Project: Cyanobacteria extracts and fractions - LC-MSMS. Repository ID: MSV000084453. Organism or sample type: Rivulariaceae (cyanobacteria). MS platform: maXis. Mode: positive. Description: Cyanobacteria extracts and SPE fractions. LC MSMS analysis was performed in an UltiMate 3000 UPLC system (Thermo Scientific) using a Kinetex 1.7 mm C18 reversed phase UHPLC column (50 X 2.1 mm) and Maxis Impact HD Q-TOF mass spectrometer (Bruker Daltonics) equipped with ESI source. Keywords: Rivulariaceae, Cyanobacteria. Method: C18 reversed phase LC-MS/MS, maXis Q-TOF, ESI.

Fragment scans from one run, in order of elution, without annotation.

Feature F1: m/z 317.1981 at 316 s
162.950[1.000]  180.962[0.579]  84.926[0.241]  198.973[0.222]  177.068[0.109]  161.072[0.100]  240.971[0.076]  145.076[0.071]  119.058[0.066]  107.057[0.063]  105.041[0.058]  95.053[0.044]  317.195[0.043]  147.092[0.042]  159.091[0.040]  157.077[0.036]  171.094[0.036]  133.075[0.036]  160.061[0.035]  163.052[0.035]  143.058[0.033]  189.106[0.031]  137.072[0.031]  173.114[0.030]  134.950[0.029]  183.095[0.029]  209.117[0.028]  159.058[0.027]

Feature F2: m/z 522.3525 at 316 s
184.052[1.000]  519.304[0.650]  520.313[0.341]  104.076[0.154]  192.081[0.124]  522.356[0.119]  86.064[0.092]  146.069[0.066]  185.055[0.048]  124.973[0.045]  105.040[0.043]  258.092[0.043]  301.285[0.033]  473.370[0.030]  136.947[0.029]  349.233[0.028]  505.335[0.028]  339.287[0.027]  87.066[0.024]  340.282[0.024]  297.060[0.022]  447.204[0.022]  206.934[0.022]  164.068[0.021]  283.096[0.021]  347.191[0.021]  474.372[0.021]

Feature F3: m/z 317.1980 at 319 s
162.951[1.000]  180.963[0.755]  84.925[0.428]  198.973[0.276]  105.039[0.119]  240.969[0.105]  161.071[0.087]  225.024[0.081]  107.054[0.072]  102.939[0.070]  145.075[0.068]  141.042[0.067]  142.048[0.059]  81.035[0.054]  173.110[0.053]  129.042[0.051]  131.058[0.050]  201.109[0.048]  161.110[0.047]  152.966[0.046]  213.115[0.046]  149.073[0.045]  157.077[0.045]  223.043[0.041]  299.190[0.040]  132.063[0.037]  181.074[0.037]  115.029[0.037]

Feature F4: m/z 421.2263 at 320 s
421.226[1.000]  321.131[0.697]  146.956[0.530]  221.036[0.249]  322.135[0.087]  203.025[0.066]  351.177[0.043]  107.982[0.034]  323.137[0.030]  419.311[0.027]  224.923[0.026]  247.061[0.024]  136.952[0.024]  377.199[0.022]  303.173[0.021]  141.059[0.021]  419.236[0.021]  337.189[0.021]  148.996[0.020]  239.049[0.020]  170.936[0.019]  418.349[0.019]  154.960[0.018]  147.960[0.017]  369.196[0.017]  222.040[0.016]  114.062[0.016]  331.204[0.015]

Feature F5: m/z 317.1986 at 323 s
162.950[1.000]  180.962[0.863]  84.925[0.486]  198.975[0.226]  157.076[0.135]  147.055[0.123]  145.075[0.120]  105.039[0.114]  237.111[0.107]  134.952[0.104]  131.058[0.089]  175.090[0.089]  159.054[0.086]  173.075[0.080]  135.054[0.080]  147.092[0.076]  240.972[0.075]  177.070[0.070]  197.955[0.069]  95.019[0.069]  180.070[0.068]  161.109[0.066]  225.026[0.065]  119.055[0.064]  109.071[0.060]  81.035[0.058]  317.196[0.058]  163.087[0.057]

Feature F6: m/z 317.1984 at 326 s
162.950[1.000]  180.963[0.946]  84.926[0.338]  198.975[0.187]  145.074[0.186]  91.021[0.174]  92.025[0.128]  185.115[0.101]  119.056[0.097]  95.054[0.096]  159.094[0.091]  121.036[0.090]  171.095[0.086]  93.036[0.084]  148.999[0.081]  175.090[0.073]  117.040[0.072]  131.057[0.070]  161.071[0.061]  133.072[0.058]  149.074[0.057]  315.168[0.057]  157.075[0.055]  215.125[0.051]  177.067[0.050]  84.046[0.050]  107.050[0.048]  301.205[0.048]

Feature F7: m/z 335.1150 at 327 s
335.115[1.000]  91.022[0.396]  92.023[0.099]  253.060[0.096]  161.074[0.088]  271.074[0.087]  119.058[0.082]  101.916[0.079]  123.091[0.074]  235.051[0.068]  215.001[0.062]  97.035[0.060]  186.904[0.057]  216.971[0.057]  143.060[0.055]  148.994[0.054]  172.971[0.054]  273.133[0.052]  121.071[0.050]  178.926[0.050]  279.041[0.049]  138.068[0.049]  176.961[0.049]  197.952[0.049]  157.077[0.048]  83.045[0.047]  325.133[0.047]

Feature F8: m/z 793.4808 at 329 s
793.479[1.000]  133.058[0.039]  89.027[0.023]  791.478[0.023]  221.119[0.015]  210.098[0.015]  247.188[0.014]  177.092[0.014]  791.962[0.014]  790.468[0.011]  144.050[0.011]  183.115[0.011]  188.085[0.011]  790.968[0.011]  335.116[0.010]  291.220[0.010]  404.034[0.009]  121.036[0.008]  466.284[0.008]  747.297[0.008]  232.111[0.008]  287.135[0.008]  352.236[0.007]  520.252[0.007]  275.192[0.007]  407.214[0.007]  199.083[0.007]  337.158[0.006]

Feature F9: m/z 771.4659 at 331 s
771.463[1.000]  768.977[0.022]  133.060[0.022]  291.219[0.012]  144.051[0.012]  155.079[0.012]  247.192[0.012]  166.066[0.011]  769.476[0.010]  89.026[0.009]  451.228[0.009]  768.454[0.009]  311.189[0.007]  333.207[0.006]  265.153[0.006]  221.118[0.006]  407.196[0.006]  107.055[0.006]  706.429[0.006]  495.258[0.006]  713.909[0.005]  134.062[0.005]  177.091[0.005]  705.426[0.005]  452.241[0.005]

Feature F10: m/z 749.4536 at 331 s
749.450[1.000]  133.058[0.028]  746.439[0.024]  89.028[0.023]  247.191[0.021]  746.943[0.020]  177.088[0.016]  747.473[0.015]  291.217[0.013]  144.051[0.011]  166.069[0.009]  301.129[0.009]  221.121[0.008]  188.083[0.007]  124.050[0.007]  407.197[0.007]  146.069[0.006]  199.105[0.006]  747.366[0.006]  495.242[0.005]  747.414[0.005]

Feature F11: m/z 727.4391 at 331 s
727.437[1.000]  133.060[0.022]  724.425[0.021]  724.930[0.017]  291.217[0.016]  177.092[0.013]  725.433[0.012]  221.119[0.010]  247.189[0.010]  121.036[0.009]  166.069[0.007]  144.052[0.006]  89.024[0.006]  661.392[0.006]  724.485[0.006]  102.036[0.005]  495.254[0.005]  155.075[0.005]

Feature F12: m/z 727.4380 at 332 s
727.436[1.000]  133.059[0.028]  177.090[0.023]  724.429[0.016]  724.926[0.015]  291.218[0.014]  247.188[0.011]  725.444[0.009]  89.029[0.008]  155.074[0.008]  411.087[0.007]  166.067[0.007]  412.090[0.006]  292.223[0.006]  661.891[0.005]
